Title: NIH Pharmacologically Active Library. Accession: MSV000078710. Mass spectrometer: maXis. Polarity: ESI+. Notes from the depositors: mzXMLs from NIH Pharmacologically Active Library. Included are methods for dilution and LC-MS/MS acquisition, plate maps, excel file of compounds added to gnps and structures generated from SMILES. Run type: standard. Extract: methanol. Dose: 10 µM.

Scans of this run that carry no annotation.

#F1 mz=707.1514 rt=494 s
150.0501 52
190.9922 45
207.0348 67
223.0567 77
239.0964 61
243.9434 41
266.9954 59
267.9901 53
268.9923 81
283.0497 42
285.0080 59
286.0194 59
287.0103 52
297.0816 54
299.0618 53
300.0670 67
341.0194 62
343.0191 79
355.0642 78
356.0628 51
357.0689 70
446.7797 44
481.4019 42
495.2500 42
550.1436 45
607.3750 44
668.4976 44
705.4895 100

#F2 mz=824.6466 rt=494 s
158.9656 12
161.1048 10
164.1258 10
186.0704 9
190.8905 9
263.0815 9
319.1441 49
320.1514 22
324.8158 9
348.2610 9
359.2027 9
375.2080 100
376.2096 18
430.2462 9
431.2675 21
432.2793 15
437.1309 9
465.7316 8
487.3317 24
488.3422 10
489.3993 9
491.4266 11
671.3154 12
685.4359 9
747.4882 10
762.6542 9
821.6016 20
822.5823 12

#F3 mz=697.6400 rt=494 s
97.1027 17
139.1030 19
147.0758 22
162.1180 20
207.0390 23
223.0590 18
225.0420 29
249.1154 18
259.2342 18
266.9983 34
281.0500 84
285.0119 27
287.2296 19
293.7667 18
301.9177 20
355.0684 25
359.0331 32
360.3216 100
361.3207 37
429.1198 25
438.2927 19
448.3124 21
635.0847 22
639.4007 17
645.3533 17
694.4054 23
694.9376 18
695.4886 21

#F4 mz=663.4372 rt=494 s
133.0699 14
148.1205 14
161.0604 26
225.0790 18
227.0972 15
319.1088 14
327.0744 52
328.0834 28
341.0212 18
363.1785 16
383.1404 54
384.1359 23
437.2183 26
439.2065 61
440.2051 23
489.3184 16
495.2646 100
496.2668 62
549.3419 22
551.3254 71
552.3345 23
553.3151 28
588.4821 14
601.4353 18
601.4737 17
607.3873 35
661.4685 59
663.4451 24

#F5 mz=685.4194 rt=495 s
101.0609 51
109.1023 47
163.1126 77
207.0355 54
255.1862 48
298.0218 48
329.0835 54
354.2137 57
359.0247 46
383.1423 48
410.9070 62
429.2469 48
440.1970 49
453.0906 53
486.8357 49
491.4137 49
497.2795 70
498.4408 49
555.3864 47
588.4907 60
618.0550 47
619.3994 47
633.4445 53
671.9693 67
682.4390 54
682.7612 76
683.4400 100
683.4923 58

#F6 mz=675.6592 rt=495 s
73.9843 8
97.0986 12
100.0763 12
111.0784 18
115.0951 9
121.1051 12
138.1233 13
141.8344 9
142.1262 16
149.1320 10
156.1348 17
163.1515 23
170.1546 16
177.1636 12
198.1884 10
209.1947 9
219.2109 9
226.2151 11
233.2250 12
240.2335 11
303.3032 27
304.3053 9
321.3146 33
322.3133 11
338.3434 100
339.3435 35
340.3554 9
551.3350 11

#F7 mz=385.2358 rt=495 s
101.9467 6
102.0125 83
103.0109 7
105.0064 6
108.9818 5
114.0873 5
118.9556 6
118.9743 35
119.9802 6
160.9957 100
161.9968 22
162.9917 8
163.1179 6
164.0010 5
175.1550 6
197.8997 6
198.1265 6
198.8809 5
199.1476 6
231.0975 11
249.1023 5
266.1565 5
273.1211 79
274.1199 15
275.1114 18
275.2601 7
371.2136 6
377.2973 6

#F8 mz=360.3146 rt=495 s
109.1065 35
121.1035 34
131.0831 56
134.0646 24
165.9516 24
168.0814 34
171.1010 100
172.1153 30
173.1247 47
200.1094 43
203.1816 54
211.1308 33
218.1847 39
226.0751 34
228.1237 43
238.8836 26
240.1435 31
244.2010 32
249.1181 35
269.3025 31
272.0892 45
287.1246 26
330.2001 29
332.1343 47
340.1881 29
343.1773 33
357.2996 45
358.2407 27

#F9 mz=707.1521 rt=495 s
150.0986 58
223.0636 51
225.0359 85
267.0021 52
269.0184 55
272.9896 39
279.1039 44
282.0912 41
287.0085 39
291.1826 39
341.0256 63
342.0243 42
355.0659 44
356.0793 53
357.0642 46
373.1065 66
383.1655 42
451.3341 42
470.4374 45
495.2598 100
496.2747 44
501.4671 48
552.3226 57
623.3510 47
652.4199 40
652.6537 45
687.4639 41
705.4837 73

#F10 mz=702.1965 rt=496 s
67.1005 36
149.0391 36
167.9962 47
207.0259 67
225.0377 60
225.8477 43
266.9926 48
281.0533 93
286.0105 41
298.1421 47
299.0556 53
300.0671 39
341.0170 47
355.0703 100
359.0307 78
360.0362 36
362.0216 40
371.0987 37
372.0961 47
440.2149 36
569.4163 42
599.4924 36
608.7285 52
645.3561 56
670.4069 36
678.4445 36
699.4296 57
699.7087 40

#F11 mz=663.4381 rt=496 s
114.0958 16
122.0977 14
131.0717 12
135.0805 12
151.0724 17
158.9528 14
161.0634 15
189.1616 13
207.0615 19
225.0743 27
226.0751 14
260.0933 13
311.2937 19
383.1427 48
384.1424 28
439.1977 54
440.1916 19
495.2609 100
496.2695 35
549.3530 12
551.3313 27
552.3251 26
552.4185 16
601.4391 16
602.4238 13
608.3942 15
621.4860 14
661.4540 54

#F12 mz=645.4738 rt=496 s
66.9050 61
112.0450 61
150.1400 76
183.1278 70
186.1135 66
215.1320 67
277.1588 61
305.2115 61
310.2954 69
312.3217 64
325.1955 77
346.7910 74
360.3270 100
385.2396 67
490.7477 73
499.8598 64
567.4044 61
571.2274 61
590.2930 63
603.9598 64
607.4720 79
611.4373 60
614.3741 69
624.9372 81
631.5673 69
637.3026 66
642.9224 67
643.4524 81
